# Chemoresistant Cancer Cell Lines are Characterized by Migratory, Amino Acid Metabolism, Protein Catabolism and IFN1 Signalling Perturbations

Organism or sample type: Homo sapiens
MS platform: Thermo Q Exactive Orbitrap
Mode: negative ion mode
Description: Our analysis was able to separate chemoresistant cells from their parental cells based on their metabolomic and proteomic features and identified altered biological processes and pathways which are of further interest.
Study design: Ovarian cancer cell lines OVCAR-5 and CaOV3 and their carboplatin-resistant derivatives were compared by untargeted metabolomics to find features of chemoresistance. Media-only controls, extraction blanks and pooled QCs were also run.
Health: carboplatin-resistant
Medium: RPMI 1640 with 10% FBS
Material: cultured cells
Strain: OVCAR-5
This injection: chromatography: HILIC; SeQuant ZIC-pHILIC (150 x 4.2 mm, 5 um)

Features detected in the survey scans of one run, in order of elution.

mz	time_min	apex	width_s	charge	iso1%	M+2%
188.0095	14.43	6.4e5	8	-	-	-
285.0201	14.43	5.9e5	13	-	-	-
127.0511	14.43	5.5e5	12	-	-	-
371.9850	14.43	5.3e5	14	-	-	-
249.9949	14.43	5.3e5	10	-	-	-
434.0235	14.43	4.9e5	15	-	-	-
219.0481	14.43	3.7e5	15	-	-	-
354.9241	14.43	3.4e5	13	-	-	-
99.0061	14.43	3.2e5	15	-	-	-
183.0271	14.43	3.1e5	12	-	-	-
168.0356	14.43	3.0e5	15	-	-	-
140.0328	14.43	2.8e5	10	-	-	-
188.0206	14.44	1.9e6	9	1	10	36
367.9897	14.44	1.9e6	14	-	-	-
372.0225	14.44	1.5e6	12	-	-	-
210.0024	14.44	1.2e6	8	-	-	-
211.9995	14.44	5.6e5	8	-	-	-
220.9569	14.44	4.9e5	15	-	-	-
267.9612	14.44	4.1e5	4	-	-	-
421.9306	14.44	3.9e5	5	-	-	-
351.9616	14.44	3.7e5	7	-	-	-
269.0875	14.44	2.8e5	11	-	-	-
436.9268	14.44	2.7e5	9	-	-	-
228.0021	14.44	2.6e5	6	-	-	-
399.9486	14.44	2.4e5	7	-	-	-
530.1026	14.46	3.7e5	11	-	-	-
202.0328	14.46	3.6e5	15	-	-	-
245.9791	14.46	3.2e5	8	-	-	-
149.0331	14.46	2.3e5	8	-	-	-
174.8281	14.47	2.4e6	41	-	-	-
237.0145	14.47	1.2e6	39	-	-	-
369.9856	14.47	8.7e5	13	1	26	-
176.8255	14.47	7.3e5	10	-	-	-
134.8566	14.47	7.0e5	36	-	-	-
158.0433	14.47	6.6e5	11	-	-	-
123.0613	14.47	6.4e5	12	-	-	-
166.0387	14.47	5.8e5	10	-	-	-
132.8562	14.47	5.5e5	8	-	-	-
508.1208	14.47	5.0e5	8	-	-	-
412.0402	14.47	4.9e5	14	-	-	-
477.9861	14.47	4.3e5	10	-	-	-
258.9964	14.47	3.9e5	10	-	-	-
427.9461	14.47	2.8e5	10	-	-	-
136.8517	14.47	2.7e5	10	-	-	-
304.9400	14.47	2.3e5	7	-	-	-
116.9723	14.49	2.1e6	22	-	-	-
392.8538	14.49	1.2e6	21	-	-	-
128.9722	14.49	7.3e5	42	-	-	-
118.9692	14.49	6.6e5	21	-	-	-
102.9566	14.49	6.4e5	19	-	-	-
409.9959	14.49	5.9e5	10	-	-	-
429.9813	14.49	4.6e5	9	-	-	-
198.9753	14.49	4.4e5	18	-	-	-
306.0384	14.49	4.4e5	10	-	-	-
245.9968	14.49	3.7e5	13	-	-	-
465.9574	14.49	3.0e5	12	-	-	-
124.9052	14.49	2.6e5	31	-	-	-
393.9653	14.49	2.6e5	11	-	-	-
518.0053	14.49	2.4e5	6	-	-	-
465.9200	14.49	2.3e5	6	-	-	-
285.9896	14.49	2.3e5	9	-	-	-
458.8259	14.50	9.5e5	20	-	-	-
407.9994	14.50	9.5e5	11	-	-	-
389.9718	14.50	6.6e5	14	-	-	-
460.8228	14.50	5.4e5	15	-	-	-
611.1441	14.50	3.9e5	17	-	-	-
513.9614	14.50	3.8e5	10	-	-	-
222.9155	14.50	3.5e5	28	-	-	-
366.9899	14.50	3.4e5	17	-	-	-
305.0685	14.50	3.4e5	10	-	-	-
417.0778	14.50	3.2e5	13	-	-	-
179.0185	14.50	2.5e5	15	-	-	-
425.9477	14.50	2.2e5	8	-	-	-
364.0346	14.52	2.1e6	12	1	15	34
308.0707	14.52	1.7e6	15	1	16	-
154.0620	14.52	9.3e5	29	-	-	-
330.8801	14.52	7.3e5	23	-	-	-
214.9945	14.52	5.9e5	12	-	-	-
176.0094	14.52	4.9e5	14	-	-	-
403.9660	14.52	4.7e5	17	-	-	-
239.0116	14.52	4.5e5	22	-	-	-
518.7826	14.52	3.8e5	24	-	-	-
183.4912	14.52	3.7e5	15	-	-	-
391.9691	14.52	3.4e5	14	-	-	-
511.1238	14.52	3.3e5	5	-	-	-
180.9645	14.52	3.0e5	16	-	-	-
144.9811	14.52	2.6e5	18	-	-	-
178.0066	14.52	2.6e5	5	-	-	-
444.9791	14.52	2.4e5	5	-	-	-
288.8870	14.53	1.6e6	21	-	-	-
272.0885	14.53	1.1e6	16	-	-	-
176.9933	14.53	9.1e5	39	-	-	-
197.0009	14.53	5.1e5	5	-	-	-
173.8300	14.53	5.1e5	12	-	-	-
467.9546	14.53	3.9e5	6	-	-	-
468.0862	14.53	3.5e5	13	-	-	-
405.9639	14.53	3.5e5	14	-	-	-
332.8770	14.53	3.3e5	19	-	-	-
442.0620	14.53	3.0e5	13	-	-	-
489.1417	14.53	2.9e5	9	-	-	-
241.0184	14.53	2.5e5	13	-	-	-
157.0364	14.55	1.3e6	15	-	-	-
354.8586	14.55	9.8e5	22	-	-	-
445.9718	14.55	8.0e5	11	-	-	-
713.4723	14.55	6.9e5	24	1	49	-
446.1041	14.55	5.0e5	13	-	-	-
501.9329	14.55	4.8e5	10	-	-	-
215.0542	14.55	4.3e5	13	-	-	-
496.8006	14.55	3.6e5	15	-	-	-
153.0361	14.55	3.3e5	14	-	-	-
284.9829	14.55	3.1e5	13	-	-	-
196.0544	14.55	2.9e5	11	-	-	-
176.0440	14.55	2.7e5	8	-	-	-
194.0457	14.55	2.6e5	9	-	-	-
226.9126	14.55	2.4e5	15	-	-	-
443.9750	14.56	1.4e6	12	-	-	-
350.0223	14.56	1.2e6	15	-	-	-
388.8383	14.56	5.1e5	18	-	-	-
264.9085	14.56	3.6e5	21	-	-	-
182.9306	14.56	3.1e5	11	-	-	-
362.1213	14.56	2.9e5	14	-	-	-
180.9516	14.58	1.2e6	15	-	-	-
328.0408	14.58	1.1e6	15	-	-	-
184.9602	14.58	5.0e5	16	-	-	-
455.9866	14.58	3.7e5	11	-	-	-
452.8106	14.58	3.6e5	22	-	-	-
451.9446	14.58	3.6e5	10	-	-	-
328.0162	14.58	3.6e5	10	-	-	-
301.9912	14.58	2.5e5	8	-	-	-
266.0408	14.59	1.3e6	15	-	-	-
410.8198	14.59	1.3e6	21	-	-	-
489.3023	14.59	1.1e6	32	-	-	-
220.9183	14.59	9.0e5	19	-	-	-
134.8822	14.59	6.8e5	6	-	-	-
240.0169	14.59	6.3e5	17	-	-	-
372.0035	14.59	6.1e5	14	-	-	-
134.8512	14.59	5.2e5	19	-	-	-
152.0116	14.59	4.1e5	16	-	-	-
414.8619	14.59	4.0e5	20	-	-	-
96.9614	14.59	4.0e5	10	-	-	-
478.0388	14.59	3.8e5	12	-	-	-
304.0146	14.59	3.7e5	18	-	-	-
247.9010	14.59	3.0e5	14	-	-	-
162.9669	14.59	2.6e5	9	-	-	-
633.1258	14.59	2.3e5	15	-	-	-
302.0173	14.61	8.9e5	15	-	-	-
134.8466	14.61	6.9e5	11	-	-	-
261.9989	14.61	5.7e5	14	-	-	-
132.8858	14.61	5.5e5	17	-	-	-
436.8440	14.61	4.9e5	20	-	-	-
503.9310	14.61	4.4e5	20	-	-	-
178.9903	14.61	2.9e5	24	-	-	-
397.9241	14.61	2.9e5	15	-	-	-
443.9341	14.61	2.8e5	11	-	-	-
420.0803	14.61	2.7e5	8	-	-	-
220.9359	14.61	2.3e5	11	-	-	-
412.8170	14.62	8.8e5	21	-	-	-
345.9811	14.62	7.1e5	13	-	-	-
280.0095	14.62	6.2e5	14	-	-	-
516.7840	14.62	5.4e5	20	-	-	-
494.8045	14.62	4.4e5	31	-	-	-
393.9866	14.62	3.8e5	9	-	-	-
325.9965	14.62	3.7e5	8	-	-	-
180.9433	14.62	3.7e5	17	-	-	-
287.9757	14.62	3.1e5	13	-	-	-
288.0223	14.62	3.1e5	10	-	-	-
230.0170	14.62	3.0e5	12	-	-	-
260.8837	14.62	2.6e5	12	-	-	-
168.9647	14.62	2.5e5	21	-	-	-
511.9002	14.62	2.4e5	14	-	-	-
202.9254	14.62	2.4e5	10	-	-	-
323.9992	14.64	1.0e6	13	-	-	-
297.9754	14.64	8.3e5	16	-	-	-
244.0331	14.64	7.8e5	16	-	-	-
122.9850	14.64	6.3e5	15	-	-	-
450.8128	14.64	5.9e5	15	-	-	-
385.9744	14.64	4.0e5	14	-	-	-
490.3057	14.64	3.6e5	30	-	-	-
564.7885	14.64	3.6e5	29	-	-	-
429.9623	14.64	3.0e5	11	-	-	-
319.9577	14.64	2.8e5	11	-	-	-
228.0639	14.64	2.7e5	14	-	-	-
253.0092	14.64	2.3e5	15	-	-	-
404.8037	14.65	1.2e6	19	-	-	-
333.9520	14.65	8.7e5	20	-	-	-
403.9394	14.65	6.9e5	14	-	-	-
299.9726	14.65	6.2e5	16	-	-	-
498.8188	14.65	5.1e5	19	-	-	-
510.7685	14.65	4.9e5	19	-	-	-
219.0382	14.65	4.8e5	15	-	-	-
461.8979	14.65	4.5e5	11	-	-	-
96.9630	14.65	4.4e5	12	-	-	-
339.9650	14.65	3.2e5	15	-	-	-
395.9272	14.65	3.0e5	13	-	-	-
282.0068	14.65	2.3e5	18	-	-	-
275.9936	14.67	1.2e6	18	-	-	-
154.9281	14.67	1.2e6	16	-	-	-
261.1372	14.67	1.1e6	36	-	-	-
346.8454	14.67	1.1e6	23	-	-	-
355.9340	14.67	7.5e5	15	-	-	-
357.9313	14.67	7.0e5	14	-	-	-
132.8776	14.67	5.9e5	5	-	-	-
406.8016	14.67	5.7e5	16	-	-	-
337.9682	14.67	4.8e5	9	-	-	-
156.9250	14.67	4.7e5	13	-	-	-
463.8950	14.67	4.3e5	14	-	-	-
509.9040	14.67	3.8e5	11	-	-	-
390.8353	14.67	3.3e5	21	-	-	-
521.8538	14.67	2.9e5	13	-	-	-
132.9251	14.67	2.7e5	11	-	-	-
202.9340	14.67	2.6e5	18	-	-	-
468.7788	14.68	8.9e5	15	-	-	-
405.9366	14.68	4.6e5	13	-	-	-
199.8956	14.68	2.8e5	18	-	-	-
579.8123	14.68	2.6e5	9	-	-	-
359.9284	14.68	2.5e5	13	-	-	-
176.9276	14.68	2.3e5	19	-	-	-
102.9896	14.68	2.3e5	5	-	-	-
402.8069	14.70	1.1e6	20	-	-	-
413.8928	14.70	4.4e5	15	-	-	-
508.7721	14.70	4.2e5	19	-	-	-
472.7734	14.70	3.6e5	14	-	-	-
300.0489	14.70	3.4e5	12	-	-	-
412.7907	14.70	2.7e5	4	-	-	-
470.7754	14.71	8.4e5	19	-	-	-
277.9905	14.71	8.1e5	16	-	-	-
238.9028	14.71	4.6e5	20	-	-	-
475.8461	14.71	4.0e5	11	-	-	-
644.6526	14.71	2.6e5	8	-	-	-
171.8312	14.73	1.3e6	26	-	-	-
473.8486	14.73	5.2e5	15	-	-	-
600.6399	14.73	3.1e5	12	-	-	-
471.8514	14.73	3.1e5	12	-	-	-
283.2639	14.73	3.0e5	12	-	-	-
282.8741	14.73	2.9e5	19	-	-	-
392.7927	14.73	2.7e5	8	-	-	-
335.9494	14.74	9.0e5	19	-	-	-
98.9732	14.74	7.8e5	15	-	-	-
518.7253	14.74	4.9e5	13	-	-	-
415.8899	14.74	4.6e5	18	-	-	-
568.7271	14.74	3.5e5	8	-	-	-
167.8364	14.76	1.9e6	24	-	-	-
393.9073	14.76	6.6e5	18	-	-	-
451.8663	14.76	5.5e5	13	-	-	-
395.9046	14.76	3.8e5	19	-	-	-
574.7434	14.76	3.7e5	18	-	-	-
576.7398	14.76	3.4e5	12	-	-	-
453.8621	14.76	3.3e5	9	-	-	-
417.8871	14.76	3.2e5	14	-	-	-
488.6860	14.76	3.0e5	8	-	-	-
634.6998	14.76	2.8e5	12	-	-	-
588.6903	14.78	3.6e5	12	-	-	-
337.9474	14.79	3.0e5	18	-	-	-
526.7375	14.81	5.7e5	20	-	-	-
622.7446	14.81	3.9e5	9	-	-	-
578.6802	14.81	3.5e5	12	-	-	-
470.7192	14.81	3.3e5	15	-	-	-
608.5965	14.81	3.2e5	9	-	-	-
252.8452	14.81	2.9e5	15	-	-	-
202.9341	14.81	2.7e5	8	-	-	-
444.6735	14.82	5.0e5	20	-	-	-
528.6768	14.82	4.5e5	14	-	-	-
560.5903	14.82	4.1e5	9	-	-	-
542.6243	14.82	3.5e5	9	-	-	-
400.8376	14.82	3.5e5	10	-	-	-
265.0828	14.82	3.1e5	10	-	-	-
257.8544	14.82	2.4e5	7	-	-	-
134.8736	14.84	9.0e5	39	-	-	-
442.6765	14.84	3.8e5	23	-	-	-
136.8446	14.84	3.5e5	12	-	-	-
130.9694	14.84	2.7e5	27	-	-	-
92.9172	14.84	2.6e5	19	-	-	-
484.7231	14.84	2.6e5	17	-	-	-
588.6353	14.84	2.3e5	8	-	-	-
328.7561	14.85	1.8e6	29	-	-	-
134.8757	14.85	8.9e5	44	-	-	-
386.7150	14.85	6.5e5	15	-	-	-
384.7181	14.85	6.3e5	31	-	-	-
96.9761	14.85	5.5e5	20	-	-	-
274.7917	14.85	4.6e5	25	-	-	-
500.6352	14.85	4.3e5	10	-	-	-
482.6693	14.85	4.1e5	25	-	-	-
590.6305	14.87	3.1e5	12	-	-	-
183.9836	14.87	3.0e5	9	-	-	-
592.6264	14.87	2.5e5	6	-	-	-
272.7947	14.88	2.1e6	37	-	-	-
326.7590	14.88	2.0e6	32	-	-	-
134.8844	14.88	8.2e5	6	-	-	-
132.8769	14.88	7.8e5	14	-	-	-
338.8366	14.88	6.8e5	49	-	-	-
132.8866	14.88	6.7e5	21	-	-	-
504.6280	14.88	4.5e5	11	-	-	-
352.7823	14.88	3.7e5	12	-	-	-
559.7679	14.88	3.6e5	14	-	-	-
136.8823	14.88	3.3e5	15	-	-	-
132.9254	14.88	3.1e5	7	-	-	-
115.0398	14.88	3.1e5	14	-	-	-
314.7884	14.88	2.3e5	7	-	-	-
237.1259	14.90	1.2e6	46	-	-	-
98.9735	14.90	8.0e5	20	-	-	-
502.6319	14.90	5.1e5	25	-	-	-
219.0341	14.90	4.9e5	18	-	-	-
368.7487	14.90	2.8e5	17	-	-	-
330.9495	14.91	7.6e5	18	-	-	-
287.9389	14.91	6.7e5	14	-	-	-
461.8152	14.91	6.0e5	12	-	-	-
451.9951	14.91	4.2e5	6	-	-	-
615.7266	14.91	3.6e5	5	-	-	-
97.9730	14.93	1.0e6	50	-	-	-
507.8237	14.93	9.7e5	15	-	-	-
181.0383	14.93	5.9e5	12	-	-	-
147.0429	14.93	5.4e5	12	-	-	-
99.9701	14.93	4.9e5	27	-	-	-
100.9709	14.93	4.6e5	17	-	-	-
543.8003	14.93	2.9e5	14	-	-	-
289.9579	14.93	2.3e5	5	-	-	-
263.9596	14.94	2.2e6	13	-	-	-
116.9723	14.94	1.4e6	15	-	-	-
345.8973	14.94	1.2e6	13	-	-	-
205.0173	14.94	1.0e6	12	-	-	-
146.0336	14.94	8.1e5	13	-	-	-
262.9763	14.94	7.6e5	12	-	-	-
517.7770	14.94	7.6e5	16	-	-	-
441.8517	14.94	6.9e5	13	-	-	-
379.9559	14.94	6.5e5	13	-	-	-
274.9883	14.94	6.5e5	20	-	-	-
476.9593	14.94	6.4e5	9	-	-	-
457.8208	14.94	6.2e5	11	-	-	-
623.7415	14.94	5.7e5	14	1	57	-
96.9631	14.94	5.7e5	5	-	-	-
635.6908	14.94	5.4e5	10	-	-	-
207.0361	14.94	5.2e5	15	-	-	-
575.7359	14.94	5.0e5	16	-	-	-
229.0441	14.94	4.8e5	11	-	-	-
127.0511	14.94	4.6e5	14	-	-	-
253.9814	14.94	4.5e5	11	-	-	-
395.0209	14.94	4.4e5	8	-	-	-
265.9569	14.94	4.4e5	12	-	-	-
268.7858	14.94	4.0e5	26	-	-	-
314.0966	14.94	3.9e5	6	-	-	-
323.9170	14.94	3.8e5	12	-	-	-
212.8764	14.94	3.6e5	30	-	-	-
639.8815	14.94	3.5e5	6	-	-	-
385.8898	14.94	3.3e5	8	-	-	-
424.7106	14.94	2.8e5	16	-	-	-
315.0807	14.96	1.9e6	10	-	-	-
401.8584	14.96	1.8e6	12	-	-	-
337.0626	14.96	1.7e6	9	-	-	-
130.0508	14.96	1.5e6	8	-	-	-
359.0444	14.96	1.2e6	9	-	-	-
474.9615	14.96	1.1e6	9	-	-	-
321.9184	14.96	1.1e6	13	-	-	-
381.8957	14.96	1.0e6	14	-	-	-
231.9992	14.96	9.7e5	10	-	-	-
417.0032	14.96	8.5e5	9	-	-	-
272.9914	14.96	7.9e5	17	-	-	-
534.9177	14.96	7.4e5	9	-	-	-
452.9804	14.96	6.4e5	6	-	-	-
376.8960	14.96	6.0e5	10	-	-	-
594.8741	14.96	5.5e5	6	-	-	-
650.8360	14.96	5.5e5	8	-	-	-
320.9348	14.96	5.3e5	13	-	-	-
318.9375	14.96	4.9e5	8	-	-	-
567.7797	14.96	4.8e5	11	-	-	-
443.8492	14.96	4.4e5	16	-	-	-
340.9191	14.96	4.0e5	6	-	-	-
367.1050	14.96	3.7e5	8	-	-	-
282.9609	14.96	3.6e5	13	-	-	-
248.8509	14.96	3.5e5	6	-	-	-
431.8986	14.96	3.2e5	9	-	-	-
405.8524	14.96	2.9e5	8	-	-	-
152.0723	14.96	2.7e5	7	-	-	-
399.8618	14.97	1.6e6	13	-	-	-
319.9211	14.97	1.3e6	13	-	-	-
102.0558	14.97	1.2e6	12	-	-	-
260.9789	14.97	1.2e6	11	-	-	-
152.0594	14.97	1.1e6	11	-	-	-
132.8718	14.97	1.1e6	15	-	-	-
459.8178	14.97	9.9e5	12	-	-	-
323.9371	14.97	9.1e5	12	-	-	-
449.8661	14.97	8.4e5	18	-	-	-
225.0018	14.97	7.3e5	13	-	-	-
196.0225	14.97	6.9e5	10	-	-	-
391.9086	14.97	6.9e5	29	-	-	-
263.1344	14.97	5.8e5	8	-	-	-
326.1090	14.97	5.7e5	8	-	-	-
252.0099	14.97	5.6e5	11	-	-	-
406.0493	14.97	5.1e5	8	-	-	-
388.7119	14.97	4.9e5	21	-	-	-
519.7737	14.97	4.8e5	14	-	-	-
437.9145	14.97	4.5e5	8	-	-	-
515.7789	14.97	4.3e5	14	-	-	-
174.9306	14.97	3.9e5	22	-	-	-
175.0370	14.97	3.7e5	6	-	-	-
390.9054	14.97	3.6e5	16	-	-	-
590.8798	14.97	3.6e5	7	-	-	-
569.9084	14.97	3.5e5	8	-	-	-
88.0402	14.97	3.3e5	7	-	-	-
134.8943	14.97	3.2e5	33	-	-	-
273.9916	14.99	2.4e6	14	-	-	-
